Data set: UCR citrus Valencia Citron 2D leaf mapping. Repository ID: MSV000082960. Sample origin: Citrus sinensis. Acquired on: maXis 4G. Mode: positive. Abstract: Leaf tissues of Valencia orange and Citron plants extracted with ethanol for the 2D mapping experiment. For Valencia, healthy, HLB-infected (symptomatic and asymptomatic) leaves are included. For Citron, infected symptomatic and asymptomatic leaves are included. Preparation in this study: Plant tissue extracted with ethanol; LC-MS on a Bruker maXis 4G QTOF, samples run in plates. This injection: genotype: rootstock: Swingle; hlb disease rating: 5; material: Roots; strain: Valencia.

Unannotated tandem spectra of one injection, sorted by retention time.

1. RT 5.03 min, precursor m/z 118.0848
strong [>50%]: 118.0857
medium [10-50%]: 106.8769
weak [<10%]: 78.9827

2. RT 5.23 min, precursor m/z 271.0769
strong [>50%]: 233.0369
medium [10-50%]: 213.0224 / 241.0487 / 242.0347 / 245.0501 / 248.0623 / 251.0344 / 252.0575 / 260.0684 / 271.0789

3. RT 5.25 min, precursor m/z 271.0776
strong [>50%]: 233.0402 / 242.0433
medium [10-50%]: 162.0702 / 165.8975 / 203.0075 / 226.0249 / 251.0374 / 252.0576 / 258.0591 / 260.0713

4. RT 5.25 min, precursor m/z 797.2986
strong [>50%]: 395.1663
medium [10-50%]: 396.1694 / 425.1196
weak [<10%]: 395.0730 / 426.1225

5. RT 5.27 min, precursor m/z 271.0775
strong [>50%]: 233.0341 / 242.0412 / 251.0429 / 252.0520 / 253.0578 / 271.0744
medium [10-50%]: 182.0240 / 227.0365 / 232.0286 / 260.0716

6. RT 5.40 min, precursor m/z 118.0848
strong [>50%]: 118.0858
weak [<10%]: 86.9911 / 115.0520

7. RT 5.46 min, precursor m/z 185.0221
strong [>50%]: 161.0334 / 170.0403
medium [10-50%]: 125.1529 / 152.0282 / 162.0055 / 179.0248 / 179.0444
weak [<10%]: 84.9586 / 101.9455 / 142.9831

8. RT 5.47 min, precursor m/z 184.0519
strong [>50%]: 170.0394
medium [10-50%]: 115.0509 / 141.9609 / 142.9779 / 156.1422 / 156.9766 / 159.9659 / 161.0344 / 165.1581 / 179.0468

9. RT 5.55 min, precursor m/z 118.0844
strong [>50%]: 118.0857
weak [<10%]: 96.9947

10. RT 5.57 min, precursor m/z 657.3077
strong [>50%]: 657.3068
medium [10-50%]: 413.1762
weak [<10%]: 169.0819 / 187.0957 / 227.0885 / 245.1382 / 414.1741 / 453.2091 / 454.2090 / 619.3619

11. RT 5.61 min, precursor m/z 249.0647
strong [>50%]: 188.0237 / 197.0316 / 219.0390 / 226.0486 / 229.0231 / 230.0469 / 238.0317 / 238.0516
medium [10-50%]: 202.9524 / 211.0284

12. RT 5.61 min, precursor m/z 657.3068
strong [>50%]: 657.3067
medium [10-50%]: 413.1790
weak [<10%]: 187.0957 / 227.0845 / 245.1343 / 267.1213 / 337.1084 / 339.9782 / 414.1828 / 453.2097

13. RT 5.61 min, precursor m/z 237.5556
strong [>50%]: 138.0078 / 161.1341 / 174.0289 / 197.0257 / 206.0327 / 217.0442 / 218.0407 / 219.0366 / 229.0262 / 235.0538

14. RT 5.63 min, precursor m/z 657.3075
strong [>50%]: 657.3084
medium [10-50%]: 413.1801
weak [<10%]: 169.0836 / 212.2429 / 227.0887 / 245.1409 / 267.1149 / 381.0869 / 453.2114 / 599.2752

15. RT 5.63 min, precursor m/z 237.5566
strong [>50%]: 160.0385 / 167.0004 / 175.0824 / 217.2167 / 220.0204 / 220.9395 / 226.0615 / 230.0444 / 230.7489 / 235.0533

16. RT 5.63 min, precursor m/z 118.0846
strong [>50%]: 118.0851
medium [10-50%]: 115.0328
weak [<10%]: 76.9234 / 104.9552 / 115.0046

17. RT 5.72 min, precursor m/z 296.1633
strong [>50%]: 131.0460 / 296.1606
medium [10-50%]: 103.0525 / 135.0773 / 136.0839 / 166.1206 / 243.0920 / 256.2386 / 264.2672 / 290.0153

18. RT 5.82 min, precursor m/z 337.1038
strong [>50%]: 337.1046
weak [<10%]: 155.0807 / 170.9135 / 205.0299 / 275.8927 / 276.9149 / 294.9015 / 308.9125 / 312.9243 / 316.8879

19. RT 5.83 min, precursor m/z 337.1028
strong [>50%]: 337.1002
medium [10-50%]: 149.0163 / 278.9113 / 282.0953 / 283.1511 / 294.9443 / 312.9359 / 320.9966 / 321.8917
weak [<10%]: 151.0602

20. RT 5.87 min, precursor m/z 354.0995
strong [>50%]: 354.0986
medium [10-50%]: 125.0138
weak [<10%]: 117.0682 / 129.0675 / 204.0950 / 239.0593 / 257.0767 / 302.8890 / 325.8412 / 352.2339

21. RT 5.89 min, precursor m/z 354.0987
strong [>50%]: 354.0942
medium [10-50%]: 207.0856 / 217.0872 / 232.0893 / 239.0640 / 267.0628 / 274.7996 / 283.9046 / 301.0208 / 312.8956

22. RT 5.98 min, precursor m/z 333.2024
strong [>50%]: 333.2022
medium [10-50%]: 149.0646 / 230.9268 / 241.8877 / 243.8683 / 264.0115 / 323.0005
weak [<10%]: 248.9333 / 281.0042 / 331.1016

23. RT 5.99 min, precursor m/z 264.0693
strong [>50%]: 216.9643 / 226.0275 / 235.0329 / 241.0530 / 245.0463 / 250.0590 / 253.0645
medium [10-50%]: 162.0688 / 175.0390 / 241.2105

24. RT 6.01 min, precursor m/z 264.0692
strong [>50%]: 226.0294 / 235.0363
medium [10-50%]: 154.0556 / 220.0425 / 234.0448 / 244.0197 / 246.9594 / 250.0550 / 252.9326 / 254.0623

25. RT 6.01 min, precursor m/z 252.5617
strong [>50%]: 226.0307 / 235.0355
medium [10-50%]: 162.0669 / 205.0184 / 223.9377 / 234.0409 / 234.9486 / 241.1670 / 241.2655 / 245.0522

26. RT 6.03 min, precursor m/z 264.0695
strong [>50%]: 235.0332
medium [10-50%]: 144.0168 / 198.9528 / 212.1906 / 217.0123 / 226.0084 / 226.0359 / 234.0510 / 253.0628 / 261.0626

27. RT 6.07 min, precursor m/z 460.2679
strong [>50%]: 119.0843 / 415.2085
medium [10-50%]: 135.0788 / 281.1397 / 416.2133 / 460.2700
weak [<10%]: 120.0863 / 136.0811 / 147.0609 / 233.1175

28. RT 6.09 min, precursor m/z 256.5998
strong [>50%]: 135.0811 / 229.0500 / 245.0912 / 254.0975
medium [10-50%]: 156.0430 / 178.0658 / 205.0506 / 217.0486 / 244.0688 / 252.9504

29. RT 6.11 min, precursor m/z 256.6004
strong [>50%]: 135.0795 / 205.0481 / 217.0472 / 231.0648 / 252.9407
medium [10-50%]: 189.0572 / 216.0783 / 229.0430 / 245.0840 / 254.0976

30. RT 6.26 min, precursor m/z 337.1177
strong [>50%]: 337.1189
medium [10-50%]: 125.0135
weak [<10%]: 91.0543 / 127.0110 / 129.0563 / 151.0350 / 242.0772 / 309.9116 / 312.9187

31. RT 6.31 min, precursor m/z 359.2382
strong [>50%]: 359.2385
medium [10-50%]: 239.8747 / 249.0016 / 260.9093 / 290.8943 / 292.3602 / 299.2373 / 316.9043 / 324.8869 / 335.0742

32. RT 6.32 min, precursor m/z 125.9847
strong [>50%]: 84.9582
medium [10-50%]: 79.0558 / 120.9802 / 125.9840
weak [<10%]: 79.0904 / 123.0389

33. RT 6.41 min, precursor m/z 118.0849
strong [>50%]: 118.0852
weak [<10%]: 75.0553 / 98.0135 / 106.0217

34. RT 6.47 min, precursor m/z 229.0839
strong [>50%]: 229.0826
medium [10-50%]: 175.0348 / 187.0785
weak [<10%]: 184.0884 / 187.0340 / 199.0774 / 204.9863 / 208.0577 / 213.0529 / 214.0602

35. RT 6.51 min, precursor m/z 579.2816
strong [>50%]: 261.2216 / 353.2687
medium [10-50%]: 149.1310 / 163.1459 / 190.9989 / 243.2108 / 262.2300 / 335.2497 / 354.2754 / 579.2827

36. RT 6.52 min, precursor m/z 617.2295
strong [>50%]: 617.2269
medium [10-50%]: 300.9890 / 317.1758 / 335.1846
weak [<10%]: 258.9840 / 282.9780 / 340.3739 / 462.9154 / 470.7939 / 533.8154

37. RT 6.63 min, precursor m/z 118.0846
strong [>50%]: 118.0850
weak [<10%]: 78.9829 / 104.0351

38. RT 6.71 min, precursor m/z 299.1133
strong [>50%]: 299.1142
medium [10-50%]: 133.0254 / 178.0521 / 185.0110 / 187.0966 / 195.1338 / 203.0240 / 222.9312 / 243.0546 / 261.0600

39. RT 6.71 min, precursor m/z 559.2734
strong [>50%]: 169.0864 / 227.1250 / 559.2751
medium [10-50%]: 169.0550 / 170.0841 / 175.0633 / 187.0910 / 373.1851 / 389.0703 / 504.1860

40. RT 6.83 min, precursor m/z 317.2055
strong [>50%]: 317.2092
medium [10-50%]: 95.0491 / 105.0283 / 149.0591 / 162.9640 / 197.1259 / 258.8881 / 264.1027 / 278.8876 / 293.6827

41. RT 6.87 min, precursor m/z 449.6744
strong [>50%]: 84.0426 / 449.6724
medium [10-50%]: 130.0485 / 177.0292 / 257.1198 / 329.8890 / 367.3723 / 368.8615
weak [<10%]: 238.0801 / 263.1084

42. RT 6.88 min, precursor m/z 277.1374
strong [>50%]: 277.1366
medium [10-50%]: 156.0347 / 234.9484
weak [<10%]: 98.9725 / 99.9861 / 143.0034 / 158.0744 / 167.0196 / 229.9929 / 253.9645

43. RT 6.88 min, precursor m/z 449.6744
strong [>50%]: 449.6758
medium [10-50%]: 84.0438 / 130.0483 / 177.0337 / 243.0404
weak [<10%]: 252.0986 / 254.0637 / 282.1150 / 369.6695 / 403.9458

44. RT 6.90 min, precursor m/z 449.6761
strong [>50%]: 449.6768
medium [10-50%]: 130.0475 / 177.0313
weak [<10%]: 256.7978 / 351.9384 / 352.8976 / 385.1999 / 388.8833 / 430.9505 / 434.1617

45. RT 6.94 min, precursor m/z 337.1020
strong [>50%]: 337.1021
medium [10-50%]: 188.9716 / 189.0918 / 208.1406 / 266.9930 / 294.9150 / 295.0877 / 308.9076
weak [<10%]: 291.2271 / 334.4041

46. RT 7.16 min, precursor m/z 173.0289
strong [>50%]: 150.0135
medium [10-50%]: 84.9607 / 157.9861 / 165.0652
weak [<10%]: 104.0091 / 122.0165 / 131.9243 / 132.0003 / 161.9999 / 170.0455

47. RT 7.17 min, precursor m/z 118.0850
strong [>50%]: 118.0845
medium [10-50%]: 94.0362

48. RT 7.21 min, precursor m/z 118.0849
strong [>50%]: 118.0850
weak [<10%]: 76.9269 / 99.9855 / 103.9572

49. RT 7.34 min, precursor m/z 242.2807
strong [>50%]: 173.0618 / 184.9563 / 188.0671 / 189.0512 / 197.0086 / 198.0811 / 201.1848 / 224.9499 / 230.1221 / 230.9269

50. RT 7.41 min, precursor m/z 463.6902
strong [>50%]: 463.6909
medium [10-50%]: 84.0421 / 130.0493 / 416.1545 / 417.1786 / 426.1797 / 459.2112 / 460.2190
weak [<10%]: 368.8757 / 388.8910

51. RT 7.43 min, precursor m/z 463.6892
strong [>50%]: 463.6936
medium [10-50%]: 76.0365 / 130.0491 / 383.6658 / 448.1830 / 455.6743 / 459.2085 / 459.2497
weak [<10%]: 84.0440 / 397.8483

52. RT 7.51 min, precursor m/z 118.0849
strong [>50%]: 118.0844
medium [10-50%]: 106.0134
weak [<10%]: 112.0355

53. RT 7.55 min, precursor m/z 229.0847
strong [>50%]: 229.0826
medium [10-50%]: 187.0407 / 213.0527
weak [<10%]: 115.0498 / 147.0456 / 185.0620 / 201.0921 / 208.0651 / 211.0748 / 214.0625

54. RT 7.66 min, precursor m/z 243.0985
strong [>50%]: 243.0981
medium [10-50%]: 114.0171 / 166.0557 / 177.9214 / 188.0666 / 201.0551 / 206.9678 / 207.0799 / 215.0654 / 215.9642

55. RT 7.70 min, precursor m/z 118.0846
strong [>50%]: 118.0853
weak [<10%]: 76.9299 / 96.9927 / 114.0303

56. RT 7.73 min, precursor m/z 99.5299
strong [>50%]: 96.0090

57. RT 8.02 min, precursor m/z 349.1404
strong [>50%]: 349.1356
medium [10-50%]: 183.1130 / 215.9339 / 254.9005 / 273.1145 / 301.9209 / 309.8930 / 314.0936 / 320.8950 / 347.1893

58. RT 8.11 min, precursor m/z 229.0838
strong [>50%]: 229.0816
medium [10-50%]: 175.0367 / 187.0409 / 213.0512
weak [<10%]: 129.0692 / 145.0616 / 169.0749 / 169.1936 / 201.0372 / 224.9549

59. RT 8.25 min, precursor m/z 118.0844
strong [>50%]: 118.0860
medium [10-50%]: 105.5203
weak [<10%]: 82.9066

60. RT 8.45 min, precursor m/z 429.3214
strong [>50%]: 429.3179
medium [10-50%]: 263.9229 / 283.9084 / 394.8442
weak [<10%]: 191.1497 / 284.8875 / 291.8481 / 300.8966 / 372.9274 / 381.1760

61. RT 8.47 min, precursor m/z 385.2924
strong [>50%]: 385.2888
medium [10-50%]: 306.1031 / 334.8154 / 356.8575 / 365.3936 / 383.3602
weak [<10%]: 248.9448 / 277.9152 / 310.2338 / 317.9088

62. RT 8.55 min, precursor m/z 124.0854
strong [>50%]: 124.0860
medium [10-50%]: 84.9587
weak [<10%]: 83.0612 / 91.0214

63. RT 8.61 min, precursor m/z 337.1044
strong [>50%]: 337.1047
medium [10-50%]: 178.9595 / 197.9264 / 240.2163 / 303.1851 / 308.9133 / 309.9096 / 310.1123 / 311.8764 / 326.0592

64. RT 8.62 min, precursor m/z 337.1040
strong [>50%]: 337.1038
medium [10-50%]: 309.9029 / 318.8732
weak [<10%]: 83.0852 / 137.0043 / 242.9231 / 270.9174 / 273.8933 / 325.1479 / 326.9164

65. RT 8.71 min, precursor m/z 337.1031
strong [>50%]: 337.1060
medium [10-50%]: 172.9852 / 229.0851 / 263.7422 / 267.9179 / 272.2164 / 291.8995 / 297.9891 / 318.9448 / 325.2402

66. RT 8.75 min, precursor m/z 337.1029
strong [>50%]: 337.1029
medium [10-50%]: 217.1493 / 241.9640 / 297.2518 / 299.8945 / 303.0294 / 305.9255 / 307.8920 / 330.8434 / 330.8858

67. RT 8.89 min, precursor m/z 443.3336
strong [>50%]: 443.3380
medium [10-50%]: 373.8786
weak [<10%]: 180.9293 / 278.0570 / 338.8650 / 371.1839 / 371.8661 / 408.8921 / 414.3677 / 418.7839

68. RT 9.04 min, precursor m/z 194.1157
strong [>50%]: 194.1155
medium [10-50%]: 136.8529 / 191.0510
weak [<10%]: 152.0806 / 155.0836 / 159.0157 / 172.9830 / 173.9633 / 177.1241

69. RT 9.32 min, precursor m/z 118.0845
strong [>50%]: 118.0850
medium [10-50%]: 117.9580
weak [<10%]: 116.9683 / 117.0725 / 118.0289

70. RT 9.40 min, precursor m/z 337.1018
strong [>50%]: 337.1005
medium [10-50%]: 224.0873 / 238.9228 / 272.8932 / 306.8963 / 308.9036 / 321.8857
weak [<10%]: 218.9275 / 288.8965 / 290.8948

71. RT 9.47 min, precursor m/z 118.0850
strong [>50%]: 118.0850
weak [<10%]: 94.9438

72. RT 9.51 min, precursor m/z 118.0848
strong [>50%]: 118.0837
weak [<10%]: 97.0074 / 99.0414

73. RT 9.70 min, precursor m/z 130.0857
strong [>50%]: 130.0856
medium [10-50%]: 78.9974 / 106.9604 / 111.0143 / 114.0225
weak [<10%]: 86.0942 / 87.0918 / 109.0596 / 120.0217 / 127.9638

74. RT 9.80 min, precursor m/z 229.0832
strong [>50%]: 229.0871
medium [10-50%]: 175.0353 / 205.0524
weak [<10%]: 145.9496 / 185.9241 / 191.9397 / 193.1029 / 199.0671 / 200.9456 / 202.0947

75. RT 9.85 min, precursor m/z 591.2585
strong [>50%]: 591.2579
medium [10-50%]: 487.2455 / 532.2526
weak [<10%]: 446.2426 / 459.2592 / 460.2112 / 473.2239 / 488.2643 / 531.2453 / 533.2471

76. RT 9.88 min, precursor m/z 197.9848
strong [>50%]: 174.9718
medium [10-50%]: 143.0890 / 190.0827 / 192.9803
weak [<10%]: 115.9564 / 133.9648 / 152.9560 / 155.0496 / 176.9795 / 187.0418

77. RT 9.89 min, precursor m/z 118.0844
strong [>50%]: 118.0837
weak [<10%]: 76.9326

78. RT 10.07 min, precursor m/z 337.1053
strong [>50%]: 337.1030
medium [10-50%]: 294.1865 / 308.9008 / 309.9214 / 313.1311 / 313.2079 / 331.2062 / 331.8838 / 332.8857 / 335.2239

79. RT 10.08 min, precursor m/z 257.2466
strong [>50%]: 257.2499
medium [10-50%]: 85.1001 / 89.0601 / 101.0572 / 103.0760 / 154.1375 / 174.9018 / 183.0433 / 229.0449 / 252.9502

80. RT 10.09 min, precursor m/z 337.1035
strong [>50%]: 337.1046
medium [10-50%]: 185.0819 / 255.8682 / 303.2371 / 313.2030 / 319.0778 / 331.2198 / 332.2256 / 333.8635 / 335.2196

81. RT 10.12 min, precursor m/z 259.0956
strong [>50%]: 259.0933
medium [10-50%]: 252.9532
weak [<10%]: 89.0576 / 198.9314 / 227.1146 / 227.9989 / 229.0509 / 234.9986 / 235.0294 / 257.2438

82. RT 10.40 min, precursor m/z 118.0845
strong [>50%]: 118.0849
medium [10-50%]: 97.0186
weak [<10%]: 112.9515

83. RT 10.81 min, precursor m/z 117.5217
strong [>50%]: 74.9369 / 75.9343

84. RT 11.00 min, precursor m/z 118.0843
strong [>50%]: 118.0847
weak [<10%]: 76.9303 / 78.9838 / 104.9405

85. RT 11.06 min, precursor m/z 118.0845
strong [>50%]: 118.0853
weak [<10%]: 76.9318 / 94.9426 / 112.9520

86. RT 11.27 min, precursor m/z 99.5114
strong [>50%]: 97.0065

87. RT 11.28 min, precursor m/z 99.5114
strong [>50%]: 88.0049 / 97.0098
medium [10-50%]: 78.9986 / 96.9762

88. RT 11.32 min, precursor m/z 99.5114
strong [>50%]: 97.0084 / 99.5125
medium [10-50%]: 84.9924 / 86.5032 / 90.5075
weak [<10%]: 98.0065

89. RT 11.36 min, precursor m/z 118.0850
strong [>50%]: 118.0855
weak [<10%]: 76.9291 / 98.9367 / 115.9675

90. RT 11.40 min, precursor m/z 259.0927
strong [>50%]: 203.0833 / 217.0458 / 226.0592 / 234.9828 / 235.8896
medium [10-50%]: 90.9763 / 194.0515 / 205.0483 / 244.0669 / 253.8868

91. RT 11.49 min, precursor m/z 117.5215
strong [>50%]: 94.9431 / 107.5150

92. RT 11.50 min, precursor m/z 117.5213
strong [>50%]: 94.9434 / 104.9363 / 115.9631

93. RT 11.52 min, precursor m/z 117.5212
strong [>50%]: 76.9305 / 112.0158
medium [10-50%]: 75.9335 / 115.9622

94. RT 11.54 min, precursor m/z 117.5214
strong [>50%]: 116.9706 / 117.9584
medium [10-50%]: 117.0661 / 117.9793

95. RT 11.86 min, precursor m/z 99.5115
strong [>50%]: 96.8915 / 96.9981 / 97.0074 / 98.0048

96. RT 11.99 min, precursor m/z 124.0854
strong [>50%]: 124.0850
weak [<10%]: 83.0591 / 84.0519 / 107.0597 / 115.9643

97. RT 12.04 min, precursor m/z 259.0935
strong [>50%]: 259.0938
medium [10-50%]: 90.9738 / 205.0520 / 224.8761 / 229.0559 / 230.0638 / 243.0624 / 245.8847 / 252.9413 / 253.9046

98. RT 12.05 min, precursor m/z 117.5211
strong [>50%]: 94.9437

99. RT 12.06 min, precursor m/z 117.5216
strong [>50%]: 76.9336

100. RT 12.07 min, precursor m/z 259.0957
strong [>50%]: 259.0929
medium [10-50%]: 90.9752 / 135.9738 / 189.0526 / 192.1708 / 205.0505 / 217.0401 / 229.0470 / 253.9039 / 253.9479
